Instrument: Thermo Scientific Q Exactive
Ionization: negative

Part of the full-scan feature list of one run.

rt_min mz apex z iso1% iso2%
10.40 140.035 3.9e5 - - -
10.43 124.984 1.5e5 - - -
10.44 130.039 5.3e5 - - -
10.47 124.052 4.4e5 - - -
10.47 130.041 2.0e5 1 8 -
10.50 130.136 2.3e5 - - -
10.50 87.045 1.7e5 - - -
10.51 123.965 1.2e5 - - -
10.51 87.020 1.0e5 - - -
10.57 123.963 3.6e5 - - -
10.58 124.052 3.1e5 - - -
10.63 123.965 1.4e5 - - -
10.64 124.052 3.2e5 - - -
10.64 130.135 1.6e5 - - -
10.68 123.963 3.6e5 - - -
10.69 241.086 2.4e5 - - -
10.69 130.041 1.3e5 - - -
10.70 124.051 3.2e5 - - -
10.72 152.048 2.8e5 - - -
10.72 154.045 1.0e5 - - -
10.74 124.053 1.5e5 - - -
10.75 123.964 2.5e5 - - -
10.75 102.056 1.9e5 - - -
10.77 297.145 1.6e5 - - -
10.77 179.067 1.4e5 - - -
10.81 123.963 2.6e5 - - -
10.86 116.032 1.6e5 - - -
10.86 179.990 1.1e5 - - -
10.90 124.051 2.4e5 - - -
10.90 116.111 2.0e5 - - -
10.92 116.112 2.0e5 - - -
10.92 180.143 1.3e5 - - -
10.94 116.031 2.1e5 - - -
10.94 179.988 1.3e5 - - -
10.95 96.960 1.2e5 - - -
11.01 163.040 1.8e5 - - -
11.02 262.069 1.7e5 1 12 -
11.03 119.050 1.3e5 - - -
11.07 278.000 1.4e5 - - -
11.07 327.063 1.3e5 - - -
11.08 537.664 1.1e5 - - -
11.08 116.112 3.0e5 - - -
11.08 124.051 2.2e5 - - -
11.09 119.947 1.4e5 - - -
11.09 182.930 1.0e5 - - -
11.10 116.031 3.1e5 - - -
11.10 179.988 1.4e5 - - -
11.11 116.111 3.2e5 - - -
11.11 180.144 1.5e5 - - -
11.12 93.034 1.2e5 - - -
11.12 124.052 2.1e5 - - -
11.14 116.032 3.4e5 - - -
11.14 123.963 2.2e5 - - -
11.14 179.990 1.4e5 - - -
11.15 116.111 3.6e5 - - -
11.16 124.051 2.4e5 - - -
11.16 525.664 1.9e5 - - -
11.17 116.030 1.2e5 - - -
11.18 235.953 3.6e5 - - -
11.18 225.015 2.8e5 - - -
11.19 116.032 4.0e5 - - -
11.19 116.110 2.2e5 - - -
11.19 179.990 1.4e5 - - -
11.19 208.934 1.2e5 - - -
11.21 116.112 3.7e5 - - -
11.24 123.962 2.1e5 - - -
11.24 116.031 3.9e5 - - -
11.24 124.052 1.6e5 - - -
11.24 116.110 1.1e5 - - -
11.25 179.987 1.0e5 - - -
11.25 124.984 2.2e5 - - -
11.27 124.050 1.6e5 - - -
11.28 116.112 4.1e5 - - -
11.34 116.111 4.9e5 - - -
11.35 116.031 4.7e5 - - -
11.35 124.050 2.4e5 - - -
11.35 123.962 2.5e5 - - -
11.36 501.664 2.0e5 1 17 -
11.38 156.990 3.0e5 - - -
11.38 526.166 1.0e5 - - -
11.40 210.999 2.1e5 - - -
11.40 514.672 1.1e5 - - -
11.40 524.656 1.9e5 2 58 -
11.41 209.949 6.4e5 1 11 15
11.42 116.111 5.5e5 - - -
11.43 123.962 3.9e5 - - -
11.44 142.020 3.1e5 - - -
11.44 502.166 1.0e5 - - -
11.45 223.138 1.6e5 - - -
11.45 176.981 1.2e5 - - -
11.45 228.083 1.2e5 - - -
11.46 183.004 1.5e5 - - -
11.47 116.031 6.2e5 1 6 -
11.48 203.023 7.6e5 - - -
11.48 352.121 3.2e5 1 13 -
11.48 234.975 2.3e5 - - -
11.48 290.102 2.0e5 1 11 -
11.48 202.026 5.6e5 - - -
11.48 218.006 1.2e5 - - -
11.50 116.033 1.4e5 - - -
11.51 123.962 3.7e5 - - -
11.51 85.999 7.2e5 - - -
11.51 124.051 4.6e5 - - -
11.51 134.894 3.4e5 - - -
11.51 258.083 3.1e5 - - -
11.51 203.029 1.1e5 - - -
11.51 200.023 1.0e5 - - -
11.52 132.867 7.7e5 - - -
11.54 123.963 5.3e5 - - -
11.54 116.110 2.3e5 - - -
11.55 198.074 4.0e5 - - -
11.55 134.865 4.6e5 - - -
11.55 115.040 4.2e5 - - -
11.55 123.961 2.8e5 - - -
11.55 396.005 1.2e5 - - -
11.56 136.863 2.1e5 - - -
11.56 274.061 1.2e5 - - -
11.56 124.050 5.4e5 - - -
11.56 174.992 1.3e5 - - -
11.56 236.971 1.0e5 - - -
11.57 116.029 1.7e5 - - -
11.57 145.025 2.1e5 - - -
11.57 122.033 1.4e5 - - -
11.58 314.119 1.5e5 - - -
11.59 196.061 5.4e5 - - -
11.59 158.020 2.3e5 - - -
11.59 612.134 1.2e5 - - -
11.59 250.068 1.1e5 - - -
11.59 127.006 1.0e5 - - -
11.59 363.110 9.9e4 - - -
11.59 527.133 9.8e4 - - -
11.60 146.046 5.9e5 1 6 -
11.60 115.040 3.8e5 - - -
11.60 119.035 2.4e5 - - -
11.60 266.019 2.1e5 1 14 19
11.60 294.094 1.1e5 - - -
11.60 201.113 9.7e4 - - -
11.60 83.025 5.6e5 - - -
11.60 74.024 3.3e5 - - -
11.60 462.058 3.2e5 - - -
11.60 148.007 1.4e5 - - -
11.60 356.113 1.1e5 - - -
11.61 88.004 1.6e5 - - -
11.61 118.076 3.7e5 1 11 -
11.61 98.025 1.6e5 - - -
11.61 485.085 1.4e5 - - -
11.62 173.093 6.6e5 - - -
11.62 221.066 5.4e5 1 7 -
11.62 350.109 4.1e5 1 13 -
11.62 203.067 2.4e5 - - -
11.62 126.019 2.0e5 - - -
11.62 139.051 1.9e5 - - -
11.62 196.072 1.7e5 - - -
11.62 96.960 1.5e5 - - -
11.62 127.006 1.5e5 - - -
11.62 245.077 1.4e5 - - -
11.62 145.062 1.4e5 - - -
11.62 131.082 1.4e5 - - -
11.62 342.083 1.4e5 - - -
11.62 330.040 1.3e5 - - -
11.62 194.960 1.1e5 - - -
11.62 182.045 1.1e5 - - -
11.62 127.051 1.0e5 - - -
11.62 199.969 5.5e5 - - -
11.62 144.030 4.5e5 - - -
11.62 106.981 3.8e5 - - -
11.62 136.891 3.5e5 - - -
11.62 81.953 3.0e5 - - -
11.62 261.028 2.8e5 - - -
11.62 96.970 1.8e5 - - -
11.62 173.004 1.4e5 - - -
11.62 135.895 1.3e5 - - -
11.62 80.965 1.0e5 - - -
11.63 85.999 6.6e5 - - -
11.63 499.050 7.4e5 1 10 19
11.63 125.004 5.5e5 - - -
11.63 117.069 3.3e5 - - -
11.63 112.040 2.1e5 - - -
11.63 374.036 1.2e5 - - -
11.64 114.936 6.1e5 - - -
11.64 341.113 2.0e5 - - -
11.64 749.080 1.9e5 - - -
11.64 126.049 9.9e4 - - -
11.65 114.936 6.2e5 - - -
11.65 423.174 3.3e5 - - -
11.65 206.010 2.8e5 - - -
11.65 624.065 2.6e5 1 16 30
11.65 874.094 1.5e5 1 34 37
11.65 105.019 1.1e5 - - -
11.65 259.039 1.1e5 - - -
11.66 116.934 3.0e5 - - -
11.66 279.094 1.4e5 - - -
11.66 312.086 1.3e5 - - -
11.67 115.040 3.7e5 - - -
11.67 136.051 3.3e5 - - -
11.67 118.078 1.4e5 - - -
11.68 309.087 1.7e5 - - -
11.68 106.041 9.7e4 - - -
11.69 131.035 1.8e5 - - -
11.69 242.043 9.9e4 - - -
